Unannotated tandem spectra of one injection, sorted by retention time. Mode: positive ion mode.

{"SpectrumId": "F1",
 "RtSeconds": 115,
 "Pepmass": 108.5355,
 "mz_values": [90.946, 97.513, 98.508, 99.013, 103.666, 105.016, 106.517],
 "intensity_values": [2834, 5117, 10000, 4016, 2520, 4880, 4565]}

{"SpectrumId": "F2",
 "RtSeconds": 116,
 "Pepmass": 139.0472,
 "mz_values": [84.960, 102.972, 116.014, 116.964, 116.984, 120.979, 121.968, 122.021, 139.051],
 "intensity_values": [10000, 4688, 4375, 3594, 3047, 5703, 3672, 3906, 8125]}

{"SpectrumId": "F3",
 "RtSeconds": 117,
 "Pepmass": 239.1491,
 "mz_values": [89.056, 107.030, 107.067, 117.994, 131.090, 133.090, 134.087, 218.075, 223.126, 234.024, 239.152],
 "intensity_values": [5122, 2159, 4480, 1440, 3679, 4319, 3359, 4319, 6162, 3521, 10000]}

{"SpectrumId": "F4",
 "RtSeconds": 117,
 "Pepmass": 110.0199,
 "mz_values": [82.019, 89.005, 98.476, 98.512, 98.604, 106.634, 107.515],
 "intensity_values": [3293, 2795, 4287, 10000, 3604, 2299, 3479]}

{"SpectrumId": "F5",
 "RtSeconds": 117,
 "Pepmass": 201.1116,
 "mz_values": [128.950, 138.089, 141.963, 142.962, 155.974, 156.138, 156.974, 174.123, 176.981, 177.031, 177.985, 182.092, 183.097, 185.053, 189.041],
 "intensity_values": [5000, 7593, 5000, 5835, 5835, 3796, 5000, 3704, 3425, 6479, 10000, 6206, 4167, 1111, 5649]}

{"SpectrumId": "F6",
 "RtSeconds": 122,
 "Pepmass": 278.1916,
 "mz_values": [157.083, 175.053, 191.083, 191.168, 197.126, 205.084, 206.059, 220.967, 225.132, 239.004, 241.123, 261.127, 263.103],
 "intensity_values": [5716, 5597, 5119, 1549, 4763, 6787, 5241, 5834, 7739, 10000, 4287, 1429, 7147]}

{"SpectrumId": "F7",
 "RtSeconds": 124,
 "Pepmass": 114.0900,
 "mz_values": [88.232, 94.808, 107.168, 114.090],
 "intensity_values": [1620, 3037, 243, 10000]}

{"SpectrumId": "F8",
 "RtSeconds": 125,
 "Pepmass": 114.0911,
 "mz_values": [114.091],
 "intensity_values": [10000]}

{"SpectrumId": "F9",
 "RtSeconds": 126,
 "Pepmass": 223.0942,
 "mz_values": [88.928, 135.113, 140.956, 141.956, 159.966, 161.138, 165.124, 170.107, 182.984, 195.119, 207.099, 207.185, 208.024, 211.057, 215.093, 223.097],
 "intensity_values": [1615, 1056, 1428, 994, 1677, 1740, 1925, 1646, 1056, 1925, 1677, 404, 466, 1863, 1273, 10000]}

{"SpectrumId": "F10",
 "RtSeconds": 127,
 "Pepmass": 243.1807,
 "mz_values": [86.097, 102.087, 109.101, 121.931, 123.115, 127.074, 147.109, 159.969, 177.985, 183.076, 193.053, 202.980, 223.014, 226.136, 243.183],
 "intensity_values": [3594, 1616, 3232, 2395, 1917, 3354, 3594, 2275, 3174, 1857, 2036, 2754, 4011, 1917, 10000]}

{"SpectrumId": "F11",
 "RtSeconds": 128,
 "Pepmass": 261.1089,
 "mz_values": [101.059, 112.080, 120.078, 125.996, 132.975, 171.096, 197.928, 218.119, 219.044, 225.007, 225.147, 243.754, 257.059],
 "intensity_values": [6793, 8872, 9626, 10000, 2830, 9059, 1132, 6227, 6980, 5852, 9439, 3963, 9813]}

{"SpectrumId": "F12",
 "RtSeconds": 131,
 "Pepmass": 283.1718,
 "mz_values": [131.074, 134.100, 162.078, 165.122, 177.117, 178.121, 183.964, 188.116, 208.879, 223.088, 223.135, 225.123, 226.962, 231.936, 239.145, 251.077, 259.055, 265.174, 267.119, 272.068, 274.295, 283.174],
 "intensity_values": [4558, 3750, 3162, 4119, 4927, 3308, 4119, 1323, 2427, 3088, 2942, 4854, 2793, 4707, 2869, 1691, 4192, 4338, 4631, 3896, 441, 10000]}

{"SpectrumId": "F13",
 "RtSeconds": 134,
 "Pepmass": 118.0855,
 "mz_values": [80.992, 118.086],
 "intensity_values": [2045, 10000]}

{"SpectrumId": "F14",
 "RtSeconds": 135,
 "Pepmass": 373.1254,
 "mz_values": [165.050, 234.986, 243.168, 257.034, 257.136, 263.141, 265.034, 268.154, 271.091, 282.144, 296.945, 303.092, 320.148, 328.357, 344.221, 355.169, 356.214, 357.085, 357.202, 358.217, 371.185, 373.129],
 "intensity_values": [5903, 3149, 3071, 1969, 3464, 4487, 3623, 2362, 3149, 3149, 2362, 4409, 3228, 866, 2993, 3701, 3228, 3228, 2441, 3386, 4724, 10000]}

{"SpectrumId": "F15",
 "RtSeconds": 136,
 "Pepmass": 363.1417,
 "mz_values": [123.051, 133.094, 136.073, 153.051, 153.090, 154.066, 163.079, 166.009, 167.071, 169.074, 181.049, 184.790, 185.080, 192.868, 193.050, 193.241, 196.251, 203.093, 210.065, 215.140, 236.093, 243.099, 250.133, 251.127, 286.088, 303.053, 315.181, 322.265, 327.104, 329.117, 334.178, 337.088, 341.177, 348.132, 361.203, 363.144],
 "intensity_values": [1771, 1808, 1624, 3728, 1882, 2362, 1476, 2362, 6865, 1660, 2103, 1992, 10000, 554, 1181, 627, 591, 1735, 996, 1844, 1255, 1328, 2030, 1587, 1624, 3247, 480, 1587, 2251, 1365, 1439, 1919, 517, 1292, 1771, 1403]}

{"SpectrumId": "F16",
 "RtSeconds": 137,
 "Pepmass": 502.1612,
 "mz_values": [120.067, 137.057, 183.060, 185.099, 187.092, 193.053, 207.067, 233.109, 236.060, 238.992, 245.196, 251.105, 273.111, 275.122, 285.167, 317.086, 359.045, 376.081, 389.848, 403.208, 404.178, 404.678, 410.228, 411.368, 414.790, 417.024, 418.096, 421.195, 443.481, 458.221, 466.711, 471.127, 484.205, 499.556, 500.227, 502.164],
 "intensity_values": [4813, 2431, 3271, 1823, 2197, 1543, 1916, 3133, 1543, 1309, 2665, 1543, 1916, 2525, 2103, 1776, 1823, 1916, 1262, 3365, 2525, 1309, 2618, 1869, 2244, 1776, 1543, 1403, 2758, 1543, 2992, 1496, 2384, 2197, 1590, 10000]}

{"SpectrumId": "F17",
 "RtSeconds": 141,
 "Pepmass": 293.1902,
 "mz_values": [102.095, 107.088, 115.073, 129.101, 130.090, 138.098, 139.076, 145.052, 150.192, 179.066, 183.172, 193.050, 193.132, 202.110, 234.176, 235.037, 241.083, 245.149, 248.043, 250.932, 258.138, 260.086, 265.073, 275.109],
 "intensity_values": [6396, 5233, 6743, 3022, 6861, 6163, 6975, 6510, 698, 5584, 5000, 10000, 6861, 6510, 3255, 4186, 4886, 5698, 5233, 5812, 5584, 3604, 2327, 4420]}

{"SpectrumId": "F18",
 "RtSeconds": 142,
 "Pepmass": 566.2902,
 "mz_values": [75.046, 175.118, 209.075, 210.079, 223.094, 255.122, 257.094, 257.161, 267.139, 271.082, 278.911, 279.143, 293.077, 303.112, 311.090, 312.055, 314.098, 315.054, 319.018, 321.145, 322.147, 322.179, 327.086, 351.164, 368.200, 401.047, 403.201, 446.110, 484.817, 500.281, 513.849, 521.143, 536.130, 543.682, 564.141, 566.294],
 "intensity_values": [2225, 1663, 1329, 1305, 1202, 1177, 1125, 1816, 1355, 1560, 1177, 1329, 1355, 1432, 1406, 1279, 1125, 1177, 1816, 1355, 1458, 1381, 1254, 1227, 1509, 1560, 1432, 1432, 1254, 1432, 1509, 1791, 1177, 1483, 1254, 10000]}

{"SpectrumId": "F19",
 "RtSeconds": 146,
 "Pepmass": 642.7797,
 "mz_values": [112.084, 140.068, 159.093, 187.084, 197.073, 212.150, 213.124, 214.080, 219.059, 226.088, 245.112, 254.107, 271.105, 279.133, 288.136, 309.137, 313.197, 316.181, 324.159, 329.197, 351.208, 369.047, 373.149, 383.138, 386.206, 399.154, 451.163, 486.215, 490.186, 511.176, 512.093, 534.217, 633.772, 635.630, 641.180, 642.776],
 "intensity_values": [2910, 2727, 3274, 2666, 2788, 2788, 3577, 2666, 3091, 2727, 3394, 3757, 2727, 2666, 3879, 2788, 3879, 3030, 2666, 2605, 2910, 3030, 3030, 3213, 4060, 3333, 2849, 2727, 3274, 3091, 2788, 3091, 2910, 3999, 4121, 10000]}

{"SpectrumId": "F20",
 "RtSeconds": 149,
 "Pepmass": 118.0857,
 "mz_values": [108.016, 118.086],
 "intensity_values": [2649, 10000]}

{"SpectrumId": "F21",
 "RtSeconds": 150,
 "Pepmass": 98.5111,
 "mz_values": [79.017, 87.004, 88.021, 90.949],
 "intensity_values": [4358, 5430, 10000, 3928]}

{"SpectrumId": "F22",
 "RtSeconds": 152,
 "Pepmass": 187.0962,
 "mz_values": [95.088, 97.965, 111.080, 123.079, 124.082, 125.097, 141.093, 145.951, 151.068, 151.114, 151.136, 153.093, 168.111, 169.087, 170.818, 171.106, 187.099],
 "intensity_values": [4336, 5400, 4690, 5752, 3362, 3806, 5664, 4602, 2654, 5928, 1947, 5752, 5220, 10000, 2920, 4248, 5132]}

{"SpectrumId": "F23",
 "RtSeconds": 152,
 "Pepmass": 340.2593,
 "mz_values": [105.034, 132.959, 163.982, 169.100, 209.160, 211.097, 216.890, 227.171, 237.032, 239.157, 250.126, 278.104, 279.130, 279.239, 281.143, 285.170, 288.176, 300.911, 313.866, 314.179, 322.240, 323.250, 325.076, 331.212, 338.100, 340.261],
 "intensity_values": [2754, 1864, 1737, 1526, 2416, 2416, 2203, 2457, 1823, 2712, 1398, 593, 1694, 2668, 2161, 1949, 1440, 1907, 2881, 1907, 2246, 4321, 1271, 1823, 1483, 10000]}

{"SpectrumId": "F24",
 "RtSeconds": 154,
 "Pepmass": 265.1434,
 "mz_values": [120.081, 121.061, 125.094, 133.105, 143.081, 145.099, 149.093, 149.129, 155.146, 156.111, 159.121, 172.083, 187.116, 193.086, 195.083, 199.132, 200.954, 217.119, 229.141, 242.109, 246.112, 247.152, 248.122, 248.166, 249.107, 249.166, 250.835, 255.084, 265.140],
 "intensity_values": [1858, 1621, 1554, 1824, 1284, 1722, 2297, 1621, 1487, 2162, 1385, 1824, 1216, 1385, 777, 1791, 1858, 1689, 1081, 203, 1351, 1959, 709, 642, 3040, 1047, 2061, 1926, 10000]}

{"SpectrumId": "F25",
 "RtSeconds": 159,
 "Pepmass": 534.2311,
 "mz_values": [82.066, 86.092, 137.059, 140.068, 147.044, 149.060, 162.068, 167.082, 179.066, 183.078, 193.084, 200.211, 241.083, 260.873, 264.071, 271.100, 273.107, 283.103, 294.136, 302.981, 304.055, 315.122, 315.164, 327.136, 339.018, 355.247, 357.063, 420.115, 437.157, 451.172, 481.190, 490.908, 499.206, 500.236, 531.189, 532.287],
 "intensity_values": [3928, 2805, 10000, 2603, 2500, 2654, 3367, 2397, 4541, 3010, 2705, 3826, 3572, 2856, 3010, 8672, 2654, 2500, 2397, 2449, 2603, 7549, 3674, 3113, 2654, 2397, 2908, 2908, 2805, 2603, 3215, 2603, 2908, 2856, 2603, 3315]}

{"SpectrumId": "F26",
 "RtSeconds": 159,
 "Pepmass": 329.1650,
 "mz_values": [126.059, 128.989, 145.047, 147.046, 149.060, 151.043, 163.077, 177.058, 177.135, 182.074, 185.063, 188.918, 189.088, 213.028, 221.065, 227.087, 238.071, 239.148, 265.183, 269.133, 269.174, 275.202, 276.063, 277.101, 281.123, 293.142, 293.165, 293.237, 301.102, 311.164, 311.214, 312.206, 313.209, 320.081, 327.029, 327.079],
 "intensity_values": [3442, 4609, 3052, 4546, 10000, 2532, 3635, 2856, 2856, 2402, 3831, 3181, 2532, 4285, 3052, 4155, 4546, 3052, 2856, 4092, 2793, 3442, 4155, 3896, 2598, 3311, 2532, 3506, 3635, 4609, 4417, 2661, 3701, 3052, 4546, 2922]}

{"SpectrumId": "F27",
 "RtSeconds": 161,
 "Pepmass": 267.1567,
 "mz_values": [93.068, 111.076, 121.059, 138.091, 140.077, 147.106, 148.072, 154.095, 157.083, 176.091, 185.118, 185.169, 192.840, 202.109, 203.127, 213.111, 222.151, 231.122, 231.156, 231.180, 248.094, 249.128, 249.155, 250.102, 257.107, 267.154],
 "intensity_values": [494, 1940, 2776, 1787, 1179, 1863, 1141, 760, 1901, 1216, 3499, 2129, 228, 1749, 1674, 3879, 380, 10000, 989, 646, 1711, 2812, 1901, 1406, 2625, 7227]}

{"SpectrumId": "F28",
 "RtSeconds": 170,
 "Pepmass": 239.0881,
 "mz_values": [95.013, 99.045, 121.008, 163.080, 165.063, 167.071, 169.046, 205.127, 219.265, 220.111, 223.118, 239.086],
 "intensity_values": [2690, 2896, 4897, 4138, 1655, 3242, 3171, 2896, 3862, 5034, 3586, 10000]}

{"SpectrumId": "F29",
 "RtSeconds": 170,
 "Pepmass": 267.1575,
 "mz_values": [99.047, 131.047, 141.065, 161.103, 166.094, 172.052, 178.800, 185.093, 187.072, 189.085, 190.067, 197.090, 201.011, 209.115, 218.095, 221.121, 221.159, 231.130, 234.094, 249.114, 249.147, 250.117, 259.158, 267.155],
 "intensity_values": [3989, 2773, 3005, 3525, 2196, 3005, 520, 3525, 3757, 1792, 3352, 1503, 983, 1329, 1908, 3296, 2600, 3005, 2255, 8496, 1965, 3123, 1445, 10000]}

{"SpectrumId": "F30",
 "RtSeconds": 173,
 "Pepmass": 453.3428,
 "mz_values": [111.089, 128.037, 150.058, 173.075, 175.098, 181.048, 181.085, 185.088, 191.066, 194.068, 209.077, 218.139, 225.073, 226.186, 227.097, 228.098, 229.153, 235.065, 281.106, 294.177, 299.142, 304.127, 321.266, 322.260, 325.087, 343.041, 352.025, 365.158, 381.086, 384.146, 393.195, 421.191, 435.333, 437.211, 451.249, 453.336],
 "intensity_values": [2744, 2866, 4573, 3599, 2378, 9023, 4451, 2683, 2744, 2744, 3293, 3840, 3599, 3171, 4695, 2805, 3660, 3171, 3354, 4084, 2561, 3416, 2988, 3293, 2805, 3354, 3232, 2500, 4329, 2805, 3354, 3110, 2927, 2866, 3354, 10000]}

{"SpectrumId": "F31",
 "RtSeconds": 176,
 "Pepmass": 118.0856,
 "mz_values": [100.022, 100.532, 106.264, 107.516, 115.402, 118.084],
 "intensity_values": [1725, 211, 1902, 2324, 845, 10000]}

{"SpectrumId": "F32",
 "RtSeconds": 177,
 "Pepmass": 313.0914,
 "mz_values": [91.054, 99.043, 105.032, 111.080, 116.074, 125.030, 139.077, 149.060, 151.038, 152.039, 170.154, 179.015, 186.054, 188.151, 193.089, 211.161, 212.170, 216.057, 221.053, 227.096, 236.084, 250.149, 264.029, 265.118, 268.165, 271.157, 275.196, 283.070, 284.925, 287.141, 291.048, 295.085, 310.897, 311.149, 311.195, 313.088],
 "intensity_values": [2583, 2345, 2440, 2727, 2249, 2106, 2153, 5117, 10000, 2917, 2488, 287, 3062, 287, 2153, 1914, 1675, 2632, 1675, 574, 2440, 2009, 2009, 1770, 3206, 3157, 1914, 2488, 1292, 1244, 1770, 2201, 2871, 2345, 3301, 1578]}

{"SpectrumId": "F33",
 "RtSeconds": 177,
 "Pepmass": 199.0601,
 "mz_values": [95.046, 135.083, 139.034, 140.049, 155.015, 155.064, 156.984, 193.158, 197.076, 199.062],
 "intensity_values": [7568, 10000, 1892, 6621, 8784, 6216, 2162, 2568, 6890, 6890]}

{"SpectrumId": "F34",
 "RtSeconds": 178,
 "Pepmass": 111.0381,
 "mz_values": [85.017, 87.001, 89.028, 92.121, 96.008, 99.128],
 "intensity_values": [8413, 10000, 8047, 1708, 5488, 1219]}

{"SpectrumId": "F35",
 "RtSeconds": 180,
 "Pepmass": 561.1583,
 "mz_values": [96.091, 102.051, 155.089, 177.108, 179.082, 181.051, 182.047, 182.090, 197.076, 198.104, 219.064, 223.088, 237.032, 247.146, 248.933, 249.081, 265.141, 267.154, 301.106, 319.036, 327.075, 355.150, 359.011, 362.864, 381.975, 389.196, 395.054, 399.130, 445.165, 478.174, 479.174, 499.058, 510.685, 522.346, 528.009, 561.157],
 "intensity_values": [3708, 4758, 5483, 3708, 3872, 5083, 3628, 3628, 4114, 3872, 4517, 3872, 6211, 3628, 4597, 3708, 3953, 7905, 3792, 5161, 4517, 4355, 4839, 4194, 3628, 4919, 5161, 4355, 4436, 4033, 3708, 4033, 4436, 3708, 3792, 10000]}

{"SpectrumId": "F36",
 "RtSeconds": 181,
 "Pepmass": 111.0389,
 "mz_values": [87.006, 87.030, 88.022, 96.008, 97.029, 98.914, 99.015, 100.038, 108.015, 108.960],
 "intensity_values": [8901, 10000, 6265, 6592, 6484, 2856, 6704, 7144, 6924, 7690]}

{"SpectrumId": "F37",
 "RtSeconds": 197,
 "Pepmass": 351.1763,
 "mz_values": [107.049, 109.896, 151.104, 160.042, 163.072, 166.043, 173.096, 182.082, 187.927, 191.066, 197.123, 199.104, 202.142, 215.061, 215.140, 229.084, 235.162, 251.172, 255.103, 271.059, 271.088, 273.029, 304.193, 315.195, 331.017, 333.198, 334.160, 335.106, 337.384],
 "intensity_values": [10000, 779, 6887, 5977, 6106, 2989, 5584, 6494, 779, 5196, 3379, 4938, 7534, 6758, 5584, 5977, 5455, 8702, 5848, 4938, 5718, 5455, 4806, 4938, 8314, 7016, 4547, 4938, 2469]}

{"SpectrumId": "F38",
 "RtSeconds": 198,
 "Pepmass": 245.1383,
 "mz_values": [112.084, 121.061, 121.104, 131.081, 136.117, 139.115, 140.112, 146.102, 156.185, 157.999, 163.115, 167.110, 169.128, 183.135, 191.105, 202.770, 209.149, 211.132, 227.126, 230.186, 245.141],
 "intensity_values": [2125, 2222, 2849, 2996, 2898, 3333, 2367, 1160, 870, 2367, 1981, 3140, 2416, 2319, 2174, 2029, 2803, 2319, 1787, 1208, 10000]}

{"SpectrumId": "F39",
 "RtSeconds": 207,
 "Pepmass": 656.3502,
 "mz_values": [121.061, 140.039, 159.110, 183.148, 205.050, 232.027, 237.053, 244.133, 253.087, 272.100, 287.107, 291.150, 301.098, 317.132, 329.236, 331.198, 337.194, 352.073, 373.091, 378.208, 384.270, 385.198, 391.182, 395.085, 450.187, 457.140, 497.137, 542.130, 607.510, 619.119, 625.372, 630.837, 631.207, 643.376, 653.379, 654.215],
 "intensity_values": [7223, 7916, 6530, 7502, 8475, 6251, 7642, 6112, 6530, 7363, 6665, 8888, 5972, 9028, 8749, 8056, 8749, 5972, 9307, 6530, 7642, 6391, 9447, 8335, 7642, 6944, 8195, 6391, 10000, 8195, 8475, 7916, 7777, 7084, 7777, 7916]}

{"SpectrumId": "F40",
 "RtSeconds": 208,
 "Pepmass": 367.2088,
 "mz_values": [97.029, 123.042, 133.062, 147.048, 164.071, 165.094, 165.999, 186.918, 205.112, 208.104, 222.103, 235.129, 244.095, 251.126, 253.138, 283.150, 291.164, 293.138, 294.133, 294.173, 296.110, 309.157, 320.202, 326.188, 327.111, 329.997, 330.146, 348.338, 348.988, 349.199, 350.207, 351.111, 352.215, 365.163, 365.228, 365.351],
 "intensity_values": [6036, 3301, 4622, 1603, 2736, 3961, 5000, 4433, 3301, 3866, 1698, 5189, 3583, 10000, 3112, 4622, 3301, 2736, 3677, 5189, 5472, 3961, 1321, 3301, 3961, 1132, 4528, 1037, 4433, 6508, 2642, 3772, 6697, 5661, 7733, 4244]}

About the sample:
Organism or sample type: Homo sapiens
Acquired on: maXis
Study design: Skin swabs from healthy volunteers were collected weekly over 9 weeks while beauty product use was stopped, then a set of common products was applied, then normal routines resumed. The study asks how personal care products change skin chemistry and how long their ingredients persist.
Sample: time: week 9; treatment: personal products resumed; material: skin swab, Foot; clinical group: healthy; method: C18 positive ESI, maXis Q-TOF
Title: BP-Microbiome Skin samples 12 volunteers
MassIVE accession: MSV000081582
